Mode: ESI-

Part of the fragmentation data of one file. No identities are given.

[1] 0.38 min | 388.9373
MZ,int
386.9394,999
388.9363,564

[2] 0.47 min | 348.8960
MZ,int
348.8960,999

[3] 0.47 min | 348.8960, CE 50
MZ,int
319.1255,812
319.1320,999

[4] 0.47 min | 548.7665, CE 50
MZ,int
145.0637,999
199.0306,414

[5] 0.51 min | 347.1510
MZ,int
347.1517,999

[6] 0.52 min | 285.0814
MZ,int
281.0855,26
285.0810,999

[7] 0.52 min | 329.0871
MZ,int
313.1136,999
314.1077,82
314.1178,114
315.1215,152
316.1245,86

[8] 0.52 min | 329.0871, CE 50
MZ,int
109.0404,46
127.0513,80
145.0615,999

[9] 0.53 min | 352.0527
MZ,int
352.0521,999

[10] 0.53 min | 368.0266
MZ,int
368.0269,999

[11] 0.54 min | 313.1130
MZ,int
146.0458,999

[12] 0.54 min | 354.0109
MZ,int
354.0117,999

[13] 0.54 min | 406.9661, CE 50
MZ,int
184.0021,999
406.9668,861

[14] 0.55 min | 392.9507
MZ,int
392.9517,999

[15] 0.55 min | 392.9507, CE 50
MZ,int
168.0288,56
169.9870,98
184.0012,607
390.9915,135
392.9504,999

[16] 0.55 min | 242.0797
MZ,int
242.0795,999

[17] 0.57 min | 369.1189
MZ,int
341.1086,999
342.1120,145

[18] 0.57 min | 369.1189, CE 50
MZ,int
71.0128,31
189.0570,29
206.0704,33
207.0683,286
279.0890,297
309.1039,40
369.1215,999

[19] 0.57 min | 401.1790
MZ,int
367.1058,440
368.1254,246
369.1213,999
370.1264,127

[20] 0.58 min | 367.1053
MZ,int
131.0463,205
132.0301,95
145.0625,162
146.0462,169
179.0572,75
242.0797,110
313.1132,84
341.1086,999
342.1121,143
343.1238,54
367.1049,945

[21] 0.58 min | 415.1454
MZ,int
415.1454,999

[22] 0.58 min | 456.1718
MZ,int
341.1092,999
342.1121,135

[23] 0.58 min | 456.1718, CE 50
MZ,int
114.0557,471
179.0563,151
341.1093,999
342.1111,214
343.1154,63
456.1702,56

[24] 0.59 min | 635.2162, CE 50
MZ,int
113.0356,92
131.0461,593
132.0306,478
503.1616,999
504.1650,215
635.2157,392

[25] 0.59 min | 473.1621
MZ,int
341.1089,999
342.1120,133
343.1134,42

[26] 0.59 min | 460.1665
MZ,int
341.1091,854
342.1126,134
387.1156,999
388.1176,167
389.1210,48
456.1730,71
460.1671,76

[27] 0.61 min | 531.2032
MZ,int
456.1730,932
457.1762,233
460.1671,999
461.1713,243

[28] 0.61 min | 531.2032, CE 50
MZ,int
171.0776,186
189.0881,999
190.0903,74

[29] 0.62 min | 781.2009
MZ,int
439.0859,999
440.0890,138

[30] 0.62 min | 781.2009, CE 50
MZ,int
96.9692,154
439.0862,999
440.0913,150
441.0901,46

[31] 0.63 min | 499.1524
MZ,int
146.0462,117
387.1156,999
388.1176,167
389.1210,48
446.1518,51

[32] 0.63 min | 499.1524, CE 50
MZ,int
41.9996,142
114.0295,127
157.0380,999
165.0436,254
341.1107,115
342.1130,107

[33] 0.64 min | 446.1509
MZ,int
191.0561,42
195.0504,43
341.1092,999
342.1121,135
387.1149,943
388.1180,146

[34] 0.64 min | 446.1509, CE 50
MZ,int
74.0245,47
104.0350,999
341.1076,49

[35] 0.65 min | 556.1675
MZ,int
446.1518,224
447.1544,46
456.1730,313
457.1762,78
460.1671,335
461.1713,81
487.1781,999
488.1804,208
489.1828,56

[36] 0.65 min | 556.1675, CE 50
MZ,int
140.0118,61
214.0489,999
215.0534,49

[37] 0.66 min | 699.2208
MZ,int
537.1672,999
538.1707,362

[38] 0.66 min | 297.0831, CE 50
MZ,int
59.0123,119
75.0072,53
119.0384,41
147.0297,82
165.0429,62
297.0831,999

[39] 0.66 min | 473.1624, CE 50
MZ,int
95.0244,46
113.0363,145
114.0192,125
131.0470,999
132.0299,113
132.0493,73
133.0138,244
341.1086,105

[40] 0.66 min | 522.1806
MZ,int
341.1092,999
342.1121,135
503.1627,56

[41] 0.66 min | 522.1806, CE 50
MZ,int
119.0346,196
161.0572,69
179.0555,731
179.0785,105
180.0668,999
181.0691,116
341.1105,730
342.1161,72
503.1561,105

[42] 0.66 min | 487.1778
MZ,int
387.1149,999
388.1180,155
389.1202,41

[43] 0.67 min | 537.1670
MZ,int
195.0510,999
196.0540,111
327.0944,113

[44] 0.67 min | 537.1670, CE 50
MZ,int
195.0513,999
196.0546,67

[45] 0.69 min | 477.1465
MZ,int
473.1614,999

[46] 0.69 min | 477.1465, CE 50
MZ,int
75.0078,88
135.0301,999

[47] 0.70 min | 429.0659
MZ,int
429.0652,999

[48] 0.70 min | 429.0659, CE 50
MZ,int
75.0077,51
195.0506,999
196.0543,81
429.0656,42

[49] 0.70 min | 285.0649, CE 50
MZ,int
74.9911,866
165.0226,969
285.0652,999

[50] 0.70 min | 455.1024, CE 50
MZ,int
68.9935,118
112.9859,999
114.9343,40
341.1096,108
409.0944,47

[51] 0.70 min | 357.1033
MZ,int
357.1047,999

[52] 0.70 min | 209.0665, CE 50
MZ,int
159.0299,999
209.0682,908

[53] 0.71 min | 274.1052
MZ,int
272.1038,19
274.1040,999

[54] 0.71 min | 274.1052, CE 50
MZ,int
127.0504,118
128.0349,519
145.0607,999
194.0922,520
194.1036,231
256.0927,448
274.1036,200

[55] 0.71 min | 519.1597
MZ,int
357.1047,999
358.1085,136

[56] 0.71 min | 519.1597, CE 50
MZ,int
75.0072,21
89.0253,33
113.0255,16
163.0391,27
177.0410,40
179.0570,61
180.0676,222
221.0672,15
341.1071,100
473.1445,27
519.1567,999

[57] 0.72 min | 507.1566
MZ,int
297.0826,346
320.0914,287
327.0938,999
328.0968,147
329.0916,55
477.1480,314
478.1456,67

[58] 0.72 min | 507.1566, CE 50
MZ,int
129.0188,61
165.0401,999
166.0427,55

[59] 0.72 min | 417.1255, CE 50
MZ,int
59.0140,268
75.0078,311
179.0559,132
341.1010,247
341.1097,999
342.1140,237
417.1248,196

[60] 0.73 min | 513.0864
MZ,int
191.0563,706
192.0586,47
195.0508,326
473.1628,999
474.1659,144
475.1651,56
476.1675,43
477.1465,320

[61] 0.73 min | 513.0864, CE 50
MZ,int
115.0045,140
133.0166,575
152.9586,496
170.9713,752
341.1091,907
342.1146,220
513.0839,999

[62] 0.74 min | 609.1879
MZ,int
267.0723,999
268.0758,119

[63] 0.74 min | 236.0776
MZ,int
236.0772,999

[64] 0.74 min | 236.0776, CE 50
MZ,int
116.0359,999

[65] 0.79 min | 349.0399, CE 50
MZ,int
103.0027,209
115.0038,105
133.0144,999
154.9970,113
193.0354,557
259.0080,506

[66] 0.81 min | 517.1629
MZ,int
517.1634,999

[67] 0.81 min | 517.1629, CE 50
MZ,int
89.0349,279
115.0154,50
132.0414,421
175.0470,999

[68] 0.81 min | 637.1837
MZ,int
637.1830,999

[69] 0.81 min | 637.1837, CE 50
MZ,int
115.0037,83
132.0299,110
133.0142,999
134.0172,50

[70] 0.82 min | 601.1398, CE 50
MZ,int
78.9580,32
96.9691,493
259.0243,77
439.0834,39
601.1399,999

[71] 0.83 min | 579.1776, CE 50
MZ,int
87.0082,222
237.0615,999
238.0657,96

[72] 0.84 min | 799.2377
MZ,int
579.1777,999
580.1799,259
581.1822,77

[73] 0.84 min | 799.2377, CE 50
MZ,int
133.0141,999
799.2371,77

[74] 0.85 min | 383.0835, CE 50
MZ,int
99.0087,54
165.0400,326
167.0440,58
195.0515,999
196.0550,102
383.0818,215

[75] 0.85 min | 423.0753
MZ,int
423.0750,999

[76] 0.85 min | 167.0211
MZ,int
167.0211,999

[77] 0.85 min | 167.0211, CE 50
MZ,int
124.0154,999
167.0204,188

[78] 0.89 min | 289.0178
MZ,int
274.0257,218
275.0220,999
276.0250,85

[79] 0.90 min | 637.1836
MZ,int
637.1833,999

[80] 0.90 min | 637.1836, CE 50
MZ,int
115.0036,70
133.0141,999

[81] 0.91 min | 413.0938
MZ,int
383.0810,999
384.0853,174
385.0876,43

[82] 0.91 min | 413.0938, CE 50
MZ,int
75.0086,76
195.0515,999
196.0539,80
413.0921,376

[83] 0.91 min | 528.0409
MZ,int
526.0428,73
528.0411,999

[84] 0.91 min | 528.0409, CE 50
MZ,int
115.0045,32
133.0136,100
171.9468,110
184.9551,45
185.9603,36
201.9560,91
245.9482,109
257.9823,75
365.9905,39
396.0335,254
484.0477,108
528.0416,999

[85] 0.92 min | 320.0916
MZ,int
320.0926,999

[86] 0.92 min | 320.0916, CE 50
MZ,int
145.0629,65
215.0487,64
233.0602,999
234.0623,43
320.0910,54

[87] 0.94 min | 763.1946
MZ,int
274.0243,230
275.0215,999
276.0253,96
439.0859,993
440.0889,147
441.0893,42
601.1393,662
602.1429,153
603.1430,49

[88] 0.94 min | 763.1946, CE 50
MZ,int
78.9598,65
96.9692,675
161.0482,45
168.9918,63
259.0232,999
260.0240,50
665.2091,43
763.1949,937

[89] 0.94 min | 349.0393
MZ,int
133.0145,312
193.0355,450
195.0515,85
267.0725,87
274.0262,198
275.0222,999
276.0251,96
289.0178,252
297.0834,89
301.9984,112
327.0933,104
331.9477,136
341.1096,229
349.0391,525

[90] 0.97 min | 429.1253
MZ,int
355.1243,999
356.1285,175
357.1272,49
371.1198,273

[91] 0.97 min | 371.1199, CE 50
MZ,int
75.0079,38
371.1196,999
